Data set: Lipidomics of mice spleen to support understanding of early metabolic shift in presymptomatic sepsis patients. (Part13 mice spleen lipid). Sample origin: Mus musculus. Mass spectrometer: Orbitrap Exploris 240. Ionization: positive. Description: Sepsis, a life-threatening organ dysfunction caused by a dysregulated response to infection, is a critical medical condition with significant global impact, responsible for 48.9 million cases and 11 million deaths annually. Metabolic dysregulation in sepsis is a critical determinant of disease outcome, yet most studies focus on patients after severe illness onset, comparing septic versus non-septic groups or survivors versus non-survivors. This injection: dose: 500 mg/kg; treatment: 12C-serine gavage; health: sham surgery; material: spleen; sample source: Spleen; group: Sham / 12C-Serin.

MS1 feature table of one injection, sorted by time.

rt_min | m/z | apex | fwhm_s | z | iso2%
8.30 | 1106.170 | 3.8e5 | 9 | 1 | 32
8.30 | 822.620 | 2.8e5 | 7 | 1 | -
8.30 | 807.263 | 2.3e5 | 9 | 1 | -
8.31 | 804.264 | 8.0e5 | 9 | 1 | -
8.31 | 818.279 | 5.1e5 | 11 | 1 | -
8.31 | 854.461 | 4.0e5 | 11 | 1 | -
8.31 | 1104.171 | 3.6e5 | 7 | - | -
8.31 | 438.379 | 2.1e5 | 61 | - | -
8.31 | 797.162 | 1.8e5 | 9 | - | -
8.32 | 910.632 | 3.0e5 | 9 | 1 | 20
8.33 | 911.220 | 4.9e5 | 8 | 1 | 56
8.33 | 967.290 | 2.6e5 | 9 | - | -
8.35 | 910.218 | 5.3e5 | 8 | - | -
8.35 | 524.504 | 2.5e5 | 7 | 1 | -
8.35 | 546.486 | 2.0e5 | 7 | 1 | -
8.36 | 700.235 | 1.1e6 | 8 | 1 | 49
8.36 | 968.258 | 2.7e5 | 9 | 1 | 78
8.36 | 506.493 | 2.1e5 | 7 | 1 | -
8.36 | 940.229 | 1.8e5 | 9 | - | -
8.37 | 860.617 | 9.6e5 | 11 | 1 | 18
8.39 | 914.204 | 1.9e5 | 9 | - | -
8.43 | 836.198 | 2.0e5 | 13 | 1 | 62
8.44 | 778.538 | 5.0e5 | 9 | 1 | -
8.47 | 814.560 | 2.0e6 | 11 | 1 | 16
8.47 | 638.270 | 9.2e5 | 7 | 1 | 34
8.47 | 838.560 | 6.8e5 | 9 | 1 | 16
8.48 | 792.553 | 1.1e6 | 9 | 1 | 13
8.48 | 836.543 | 2.1e5 | 10 | 1 | -
8.50 | 764.521 | 2.5e5 | 13 | 1 | -
8.53 | 796.528 | 3.5e5 | 15 | 1 | 16
8.55 | 844.622 | 2.6e5 | 11 | 1 | 24
8.57 | 596.169 | 1.7e6 | 7 | 1 | 37
8.61 | 822.600 | 7.1e5 | 12 | 1 | 18
8.64 | 724.528 | 4.2e5 | 9 | 1 | -
8.64 | 779.615 | 4.0e5 | 7 | 1 | 15
8.64 | 390.311 | 1.9e5 | 7 | - | -
8.65 | 742.576 | 4.5e5 | 10 | 1 | -
8.66 | 790.572 | 8.3e5 | 10 | 1 | -
8.67 | 959.154 | 1.8e5 | 9 | - | -
8.68 | 982.185 | 7.2e5 | 9 | 1 | 84
8.68 | 1010.216 | 6.2e5 | 9 | 1 | 91
8.70 | 954.154 | 1.4e6 | 9 | 1 | 82
8.70 | 996.201 | 3.3e5 | 9 | 1 | 75
8.72 | 853.231 | 2.5e5 | 11 | 1 | 56
8.72 | 880.262 | 2.1e5 | 9 | - | -
8.73 | 700.235 | 9.0e5 | 15 | 1 | 46
8.73 | 852.230 | 2.8e5 | 10 | - | -
8.73 | 875.182 | 2.3e5 | 9 | - | -
8.74 | 910.218 | 3.4e5 | 12 | 1 | 80
8.74 | 876.183 | 2.0e5 | 9 | 1 | -
8.74 | 1074.289 | 1.7e5 | 9 | 1 | -
8.76 | 288.922 | 2.0e5 | 48 | - | -
8.81 | 711.566 | 5.0e5 | 9 | 1 | 15
8.81 | 350.892 | 1.9e5 | 43 | - | -
8.83 | 932.623 | 5.3e5 | 9 | 1 | 18
8.83 | 736.577 | 4.4e5 | 11 | 1 | -
8.83 | 878.559 | 2.6e5 | 10 | - | -
8.85 | 766.538 | 1.2e6 | 11 | 1 | -
8.85 | 760.199 | 1.9e5 | 9 | - | -
8.87 | 742.538 | 1.5e6 | 11 | 1 | -
8.87 | 674.511 | 2.3e5 | 9 | 1 | -
8.88 | 416.780 | 2.1e5 | 8 | - | -
8.88 | 704.519 | 1.7e5 | 14 | 1 | -
8.89 | 777.562 | 6.1e5 | 10 | 1 | -
8.91 | 800.559 | 5.8e5 | 9 | 1 | -
8.94 | 797.616 | 1.7e6 | 16 | - | -
8.94 | 1109.169 | 3.5e5 | 10 | 1 | -
8.95 | 1160.232 | 6.7e5 | 11 | 1 | -
8.96 | 892.433 | 2.5e5 | 8 | 1 | -
8.96 | 908.614 | 2.4e5 | 9 | 1 | -
8.96 | 743.501 | 2.2e5 | 6 | - | -
8.96 | 728.539 | 1.8e5 | 7 | - | -
8.96 | 583.508 | 1.8e5 | 8 | - | -
8.97 | 1104.171 | 1.7e6 | 11 | 1 | 99
8.97 | 830.462 | 5.1e5 | 9 | 1 | -
8.97 | 1132.201 | 3.6e5 | 11 | 1 | -
8.97 | 1135.200 | 2.6e5 | 10 | 1 | -
8.97 | 331.248 | 1.9e5 | 12 | - | -
8.98 | 1448.048 | 1.2e6 | 7 | 1 | 42
8.98 | 762.476 | 9.7e5 | 9 | 1 | 16
8.98 | 768.494 | 6.7e5 | 9 | 1 | -
8.98 | 371.240 | 5.7e5 | 15 | - | -
8.98 | 808.480 | 3.4e5 | 9 | 1 | -
8.98 | 760.463 | 1.8e5 | 22 | - | -
8.99 | 832.584 | 1.9e6 | 9 | 1 | -
8.99 | 848.557 | 4.7e5 | 9 | 1 | 33
8.99 | 744.002 | 2.0e5 | 5 | 2 | -
9.00 | 236.168 | 2.5e5 | 16 | - | -
9.00 | 842.605 | 2.5e5 | 7 | 1 | -
9.03 | 753.586 | 9.5e5 | 9 | 1 | 14
9.04 | 767.578 | 6.2e5 | 10 | - | -
9.04 | 909.226 | 2.7e5 | 5 | - | -
9.04 | 968.295 | 2.5e5 | 4 | - | -
9.04 | 873.561 | 2.1e5 | 5 | - | -
9.04 | 717.248 | 1.9e5 | 4 | - | -
9.04 | 654.332 | 1.8e5 | 9 | - | -
9.04 | 706.574 | 1.7e5 | 8 | - | -
9.05 | 856.583 | 1.7e6 | 9 | 1 | -
9.05 | 891.212 | 1.2e6 | 9 | - | -
9.05 | 982.312 | 5.8e5 | 7 | 1 | 76
9.05 | 710.394 | 1.9e5 | 12 | - | -
9.05 | 1074.232 | 1.7e5 | 3 | - | -
9.06 | 926.251 | 1.5e6 | 7 | - | -
9.06 | 928.250 | 1.2e6 | 9 | 1 | 34
9.06 | 954.282 | 5.4e5 | 9 | 1 | 70
9.06 | 911.222 | 3.1e5 | 5 | - | -
9.07 | 766.573 | 1.2e6 | 10 | - | -
9.07 | 892.214 | 1.1e6 | 9 | 1 | 44
9.07 | 714.250 | 7.5e5 | 8 | 1 | 64
9.07 | 872.556 | 4.0e5 | 9 | - | -
9.07 | 801.160 | 2.4e5 | 5 | - | -
9.08 | 1458.089 | 1.1e6 | 8 | 1 | -
9.08 | 798.601 | 8.3e5 | 16 | 1 | -
9.09 | 890.529 | 7.0e5 | 14 | - | -
9.09 | 910.221 | 4.0e5 | 7 | - | -
9.09 | 894.549 | 3.6e5 | 13 | - | -
9.09 | 1475.070 | 3.4e5 | 5 | - | -
9.09 | 476.306 | 1.7e5 | 59 | - | -
9.10 | 793.625 | 4.4e5 | 4 | - | -
9.11 | 792.624 | 4.9e5 | 10 | - | -
9.12 | 1044.204 | 1.2e6 | 15 | 1 | 79
9.12 | 792.554 | 8.2e5 | 11 | 1 | -
9.12 | 807.660 | 7.6e5 | 11 | - | -
9.12 | 203.081 | 6.3e5 | 12 | - | -
9.12 | 1460.095 | 6.2e5 | 7 | - | -
9.12 | 814.513 | 5.2e5 | 10 | - | -
9.12 | 761.533 | 5.0e5 | 7 | - | -
9.12 | 751.591 | 3.9e5 | 4 | - | -
9.14 | 757.051 | 1.6e6 | 9 | - | -
9.14 | 203.086 | 1.2e6 | 12 | - | -
9.14 | 1146.328 | 1.2e6 | 8 | - | -
9.14 | 1490.113 | 1.1e6 | 6 | 1 | 49
9.14 | 1147.830 | 7.5e5 | 6 | - | -
9.14 | 1163.299 | 5.8e5 | 6 | - | -
9.14 | 1128.313 | 4.9e5 | 7 | - | -
9.14 | 368.425 | 3.2e5 | 10 | - | -
9.15 | 860.615 | 2.1e6 | 10 | 1 | -
9.15 | 774.526 | 1.5e6 | 11 | 1 | -
9.15 | 768.552 | 1.3e6 | 11 | 1 | -
9.15 | 1120.322 | 8.7e5 | 9 | 2 | -
9.15 | 808.663 | 6.5e5 | 9 | - | -
9.15 | 1129.315 | 5.5e5 | 6 | - | -
9.15 | 1479.124 | 5.2e5 | 4 | 2 | -
9.15 | 892.536 | 5.1e5 | 13 | - | -
9.15 | 387.264 | 4.5e5 | 5 | - | -
9.15 | 526.432 | 2.7e5 | 34 | - | -
9.16 | 818.524 | 2.0e6 | 11 | 1 | 24
9.16 | 893.540 | 8.3e5 | 10 | - | -
9.16 | 787.539 | 7.6e5 | 8 | 2 | -
9.16 | 858.596 | 3.8e5 | 22 | - | -
9.16 | 227.449 | 3.3e5 | 12 | - | -
9.16 | 572.436 | 2.7e5 | 12 | - | -
9.17 | 1123.332 | 7.9e5 | 7 | 2 | -
9.17 | 886.512 | 6.5e5 | 12 | - | -
9.17 | 891.538 | 3.1e5 | 8 | - | -
9.18 | 745.558 | 1.7e6 | 9 | - | -
9.18 | 754.046 | 1.5e6 | 10 | 1 | -
9.18 | 1146.834 | 1.4e6 | 7 | 2 | -
9.18 | 824.542 | 1.2e6 | 12 | 1 | -
9.18 | 734.705 | 1.0e6 | 7 | - | -
9.18 | 1154.817 | 7.6e5 | 6 | 2 | -
9.18 | 918.524 | 7.2e5 | 12 | - | -
9.18 | 961.528 | 6.6e5 | 9 | - | -
9.18 | 841.528 | 6.0e5 | 13 | 1 | -
9.18 | 1185.809 | 5.4e5 | 8 | - | -
9.18 | 1162.806 | 4.8e5 | 10 | - | -
9.18 | 770.562 | 4.4e5 | 6 | - | -
9.18 | 739.587 | 4.1e5 | 5 | - | -
9.18 | 816.509 | 3.5e5 | 8 | - | -
9.18 | 512.417 | 3.3e5 | 10 | - | -
9.19 | 1112.339 | 8.4e5 | 9 | 2 | -
9.19 | 386.762 | 8.1e5 | 11 | - | -
9.19 | 1128.815 | 6.2e5 | 9 | - | -
9.19 | 747.062 | 4.4e5 | 9 | - | -
9.20 | 491.429 | 5.9e5 | 7 | - | -
9.21 | 546.488 | 7.2e5 | 7 | 1 | -
9.21 | 808.494 | 3.1e5 | 6 | - | -
9.22 | 792.588 | 9.4e5 | 9 | 1 | -
9.22 | 473.399 | 7.3e5 | 8 | - | -
9.22 | 780.556 | 4.6e5 | 7 | - | -
9.22 | 834.500 | 3.9e5 | 8 | - | -
9.23 | 490.425 | 1.4e6 | 8 | - | -
9.23 | 518.457 | 4.8e5 | 9 | 1 | -
9.23 | 927.268 | 3.8e5 | 13 | - | -
9.23 | 532.473 | 3.6e5 | 6 | - | -
9.23 | 753.612 | 2.3e5 | 14 | - | -
9.27 | 594.242 | 5.7e5 | 8 | 1 | 47
9.27 | 1494.149 | 2.5e5 | 9 | - | -
9.28 | 788.487 | 2.2e5 | 4 | - | -
9.29 | 482.405 | 2.9e5 | 80 | - | -
9.30 | 776.560 | 1.4e6 | 26 | - | -
9.30 | 636.555 | 1.9e5 | 5 | - | -
9.30 | 563.467 | 1.9e5 | 8 | - | -
9.31 | 1222.850 | 2.6e5 | 9 | 1 | 54
9.31 | 767.050 | 2.5e5 | 6 | - | -
9.31 | 1236.859 | 2.1e5 | 5 | - | -
9.31 | 846.638 | 1.7e5 | 11 | - | -
9.32 | 1215.746 | 6.5e5 | 8 | 1 | 42
9.32 | 1199.771 | 2.9e5 | 11 | 1 | -
9.33 | 1194.818 | 1.0e6 | 9 | 1 | 42
9.34 | 766.547 | 2.4e5 | 12 | - | -
9.36 | 777.561 | 8.5e5 | 17 | - | -
9.36 | 331.248 | 1.8e5 | 14 | - | -
9.37 | 862.633 | 1.1e6 | 12 | 1 | -
9.38 | 767.556 | 2.0e5 | 9 | - | -
9.39 | 919.558 | 2.9e5 | 13 | - | -
9.39 | 801.547 | 2.5e5 | 9 | - | -
9.39 | 977.516 | 2.0e5 | 13 | - | -
9.39 | 866.526 | 1.8e5 | 9 | - | -
9.40 | 760.239 | 6.4e5 | 12 | 1 | -
9.40 | 945.545 | 2.0e5 | 14 | - | -
9.40 | 846.542 | 1.8e5 | 13 | - | -
9.41 | 722.508 | 2.2e5 | 8 | - | -
9.41 | 1152.366 | 2.1e5 | 7 | - | -
9.41 | 470.368 | 1.8e5 | 24 | - | -
9.42 | 779.561 | 5.1e5 | 11 | - | -
9.42 | 920.561 | 3.0e5 | 12 | - | -
9.42 | 1186.855 | 2.3e5 | 7 | - | -
9.42 | 804.623 | 1.7e5 | 9 | - | -
9.43 | 706.574 | 1.7e6 | 10 | 1 | 18
9.43 | 850.557 | 8.9e5 | 11 | 1 | -
9.43 | 834.219 | 7.4e5 | 9 | 1 | 73
9.43 | 916.549 | 5.8e5 | 13 | 1 | 43
9.43 | 771.573 | 4.2e5 | 11 | 1 | -
9.43 | 867.543 | 4.1e5 | 11 | 1 | -
9.43 | 818.641 | 3.9e5 | 12 | - | -
9.43 | 913.529 | 3.3e5 | 10 | - | -
9.43 | 770.062 | 2.8e5 | 16 | - | -
9.43 | 1151.364 | 2.5e5 | 4 | 2 | -
9.43 | 616.464 | 2.1e5 | 20 | - | -
9.43 | 974.500 | 2.0e5 | 13 | - | -
9.43 | 1109.171 | 1.9e5 | 9 | - | -
9.44 | 845.540 | 5.2e5 | 15 | - | -
9.44 | 987.546 | 2.5e5 | 8 | - | -
9.44 | 860.514 | 1.8e5 | 7 | 1 | -
9.45 | 757.621 | 9.5e5 | 9 | 1 | -
9.45 | 1104.171 | 7.9e5 | 9 | 1 | 91
9.45 | 783.067 | 5.5e5 | 9 | - | -
9.45 | 944.539 | 4.9e5 | 12 | - | -
9.45 | 819.635 | 4.4e5 | 11 | - | -
9.45 | 1185.856 | 4.0e5 | 4 | 2 | -
9.45 | 840.527 | 3.8e5 | 16 | - | -
9.45 | 813.551 | 2.8e5 | 13 | 2 | -
9.45 | 1160.234 | 2.4e5 | 11 | - | -
9.45 | 464.748 | 2.2e5 | 15 | - | -
9.46 | 780.063 | 6.0e5 | 11 | - | -
9.46 | 912.528 | 5.1e5 | 14 | - | -
9.46 | 772.074 | 4.6e5 | 11 | - | -
9.46 | 833.672 | 4.1e5 | 11 | 1 | -
9.46 | 880.534 | 3.2e5 | 13 | - | -
9.46 | 1159.850 | 2.3e5 | 10 | 2 | -
9.46 | 731.542 | 2.2e5 | 7 | - | -
9.47 | 844.537 | 1.2e6 | 14 | - | -
9.47 | 399.770 | 5.6e5 | 13 | 2 | -
9.47 | 828.558 | 2.5e5 | 11 | - | -
9.47 | 847.545 | 2.4e5 | 11 | - | -
9.47 | 222.112 | 2.3e5 | 31 | - | -
9.47 | 394.353 | 1.8e5 | 10 | - | -
9.49 | 760.657 | 1.5e6 | 14 | - | -
9.49 | 299.062 | 3.0e5 | 14 | - | -
9.49 | 572.437 | 2.0e5 | 36 | - | -
9.49 | 840.210 | 1.9e5 | 9 | - | -
9.50 | 1107.170 | 4.4e5 | 10 | 1 | -
9.50 | 744.451 | 1.7e5 | 14 | - | -
9.51 | 741.194 | 5.8e5 | 7 | - | -
9.51 | 798.598 | 5.2e5 | 11 | - | -
9.51 | 730.539 | 4.5e5 | 9 | - | -
9.51 | 819.178 | 3.6e5 | 8 | 1 | -
9.51 | 432.280 | 2.7e5 | 75 | - | -
9.52 | 860.328 | 6.3e5 | 9 | 1 | 66
9.52 | 891.211 | 5.7e5 | 11 | - | -
9.52 | 892.215 | 5.4e5 | 11 | - | -
9.52 | 801.160 | 4.5e5 | 11 | 1 | 74
9.52 | 839.212 | 2.8e5 | 12 | - | -
9.52 | 980.516 | 2.5e5 | 16 | - | -
9.52 | 948.178 | 2.1e5 | 7 | - | -
9.52 | 355.070 | 2.0e5 | 9 | - | -
9.52 | 845.292 | 2.0e5 | 9 | - | -
9.52 | 841.207 | 1.9e5 | 8 | - | -
9.52 | 971.297 | 1.8e5 | 12 | - | -
9.52 | 225.132 | 1.7e5 | 50 | - | -
9.53 | 864.265 | 3.8e5 | 9 | 1 | 79
9.53 | 859.306 | 2.8e5 | 9 | - | -
9.53 | 763.548 | 2.4e5 | 11 | - | -
9.53 | 359.028 | 1.8e5 | 5 | - | -
9.53 | 758.222 | 1.8e5 | 6 | - | -
9.54 | 847.312 | 1.8e6 | 10 | 1 | 40
9.54 | 874.344 | 9.1e5 | 7 | 1 | 68
9.54 | 982.311 | 9.1e5 | 11 | 1 | 86
9.54 | 742.195 | 4.1e5 | 5 | 1 | -
9.54 | 957.279 | 4.0e5 | 11 | 1 | -
9.54 | 886.631 | 3.2e5 | 9 | - | -
9.54 | 283.175 | 2.4e5 | 75 | - | -
9.55 | 954.282 | 8.6e5 | 9 | 1 | -
9.55 | 969.299 | 3.5e5 | 13 | 1 | -
9.55 | 968.294 | 3.4e5 | 11 | - | -
9.56 | 762.550 | 5.4e5 | 13 | - | -
9.56 | 893.213 | 4.3e5 | 13 | - | -
9.56 | 690.263 | 3.2e5 | 9 | - | -
9.56 | 932.205 | 2.2e5 | 5 | - | -
9.56 | 933.203 | 2.1e5 | 7 | - | -
9.56 | 848.516 | 1.8e5 | 24 | - | -
9.56 | 821.175 | 1.8e5 | 4 | - | -
9.56 | 947.181 | 1.7e5 | 12 | - | -
9.57 | 783.638 | 1.1e6 | 12 | 1 | 15
9.57 | 774.541 | 2.9e5 | 15 | 1 | -
9.57 | 949.180 | 2.1e5 | 9 | - | -
9.58 | 929.248 | 9.6e5 | 11 | 1 | -
9.58 | 1044.202 | 4.5e5 | 12 | - | -
9.60 | 956.281 | 7.3e5 | 11 | - | -
9.60 | 925.216 | 4.5e5 | 11 | - | -
9.60 | 615.181 | 2.9e5 | 9 | - | -
9.60 | 214.918 | 2.2e5 | 13 | - | -
9.61 | 1002.267 | 4.5e5 | 8 | - | -
9.61 | 1001.270 | 4.2e5 | 11 | - | -
9.61 | 936.306 | 1.9e5 | 6 | 1 | 67
9.61 | 953.248 | 1.7e5 | 5 | - | -
9.62 | 1047.200 | 2.5e5 | 14 | - | -
9.62 | 1028.172 | 2.1e5 | 7 | 1 | 87
9.62 | 766.537 | 1.9e5 | 6 | - | -
9.63 | 1000.269 | 3.8e5 | 11 | - | -
9.63 | 812.546 | 2.3e5 | 12 | - | -
9.64 | 1003.261 | 2.2e5 | 15 | - | -
9.65 | 864.638 | 2.3e5 | 15 | - | -
9.65 | 1102.264 | 2.1e5 | 10 | 1 | -
9.66 | 596.574 | 5.0e5 | 7 | - | -
9.66 | 242.121 | 2.0e5 | 64 | - | -
9.67 | 582.556 | 2.6e5 | 5 | - | -
9.67 | 583.579 | 1.9e5 | 5 | - | -
9.68 | 1098.013 | 8.7e5 | 6 | 1 | 33
9.68 | 863.637 | 7.1e5 | 12 | - | -
9.68 | 597.596 | 4.4e5 | 7 | 1 | -
9.68 | 597.568 | 2.5e5 | 7 | - | -
9.69 | 576.475 | 1.8e6 | 8 | 1 | 12
9.69 | 732.590 | 1.3e6 | 14 | 1 | -
9.69 | 228.105 | 2.1e5 | 71 | - | -
9.69 | 812.531 | 2.0e5 | 7 | - | -
9.71 | 371.241 | 4.6e5 | 42 | 1 | -
9.72 | 1161.235 | 3.7e5 | 10 | 1 | -
9.72 | 892.543 | 2.8e5 | 16 | - | -
9.72 | 236.168 | 2.2e5 | 41 | - | -
9.72 | 992.736 | 1.8e5 | 10 | - | -
9.73 | 854.635 | 2.0e5 | 9 | - | -
9.74 | 894.555 | 6.9e5 | 11 | 1 | -
9.74 | 720.549 | 6.5e5 | 8 | - | -
9.74 | 424.778 | 4.9e5 | 8 | - | -
9.74 | 1370.095 | 4.1e5 | 7 | 1 | -
9.75 | 814.535 | 1.4e6 | 10 | 1 | 17
9.75 | 778.576 | 1.3e6 | 9 | 1 | 16
9.75 | 900.571 | 5.2e5 | 8 | 1 | -
9.75 | 869.653 | 3.8e5 | 10 | - | -
9.75 | 917.557 | 3.3e5 | 10 | 1 | -
9.75 | 962.540 | 2.7e5 | 12 | - | -
9.75 | 824.612 | 2.2e5 | 15 | - | -
9.75 | 967.566 | 2.1e5 | 10 | 1 | -
9.75 | 800.552 | 1.9e5 | 9 | - | -
9.75 | 1020.695 | 1.8e5 | 5 | - | -
9.75 | 820.549 | 1.8e5 | 7 | 2 | -
9.75 | 452.395 | 1.7e5 | 44 | - | -
9.76 | 1104.170 | 1.1e6 | 8 | 1 | 96
9.76 | 927.270 | 5.8e5 | 9 | - | -
9.76 | 830.502 | 3.8e5 | 11 | 1 | -
9.76 | 1160.233 | 3.2e5 | 10 | - | -
9.76 | 994.559 | 3.1e5 | 8 | 1 | -
9.76 | 833.087 | 2.8e5 | 8 | - | -
9.76 | 202.653 | 2.8e5 | 9 | - | -
9.76 | 829.575 | 2.6e5 | 9 | 2 | -
9.76 | 778.916 | 2.3e5 | 7 | - | -
9.76 | 1132.201 | 2.1e5 | 10 | 1 | -
9.76 | 884.525 | 2.1e5 | 10 | - | -
9.76 | 884.692 | 2.1e5 | 11 | - | -
9.76 | 1024.508 | 2.1e5 | 11 | - | -
9.76 | 802.574 | 1.9e5 | 9 | - | -
9.77 | 924.271 | 1.2e6 | 10 | 1 | -
9.77 | 647.457 | 5.0e5 | 8 | 1 | -
9.77 | 425.279 | 3.1e5 | 6 | - | -
9.77 | 890.538 | 3.1e5 | 7 | - | -
9.77 | 482.493 | 3.0e5 | 9 | - | -
9.77 | 786.677 | 2.8e5 | 8 | - | -
9.77 | 790.610 | 2.8e5 | 9 | - | -
9.77 | 969.573 | 2.6e5 | 9 | 1 | -
9.77 | 876.504 | 2.2e5 | 10 | - | -
9.77 | 898.490 | 2.2e5 | 12 | - | -
9.77 | 821.587 | 2.2e5 | 6 | 2 | -
9.77 | 893.546 | 2.1e5 | 12 | - | -
9.78 | 203.086 | 6.0e5 | 7 | - | -
9.78 | 721.551 | 3.9e5 | 9 | - | -
9.78 | 865.641 | 3.5e5 | 9 | 1 | -
9.78 | 966.561 | 3.3e5 | 8 | - | -
9.78 | 1163.233 | 2.0e5 | 11 | 1 | -
9.78 | 846.638 | 2.0e5 | 7 | - | -
9.78 | 258.098 | 2.0e5 | 28 | - | -
9.79 | 203.081 | 3.4e5 | 8 | - | -
9.79 | 868.654 | 3.3e5 | 10 | - | -
9.79 | 1134.199 | 2.2e5 | 14 | - | -
9.79 | 963.541 | 1.7e5 | 10 | - | -
9.80 | 224.128 | 9.9e5 | 495 | - | -
9.80 | 824.556 | 7.4e5 | 9 | 1 | -
9.80 | 883.689 | 3.0e5 | 10 | - | -
9.80 | 874.572 | 2.3e5 | 9 | - | -
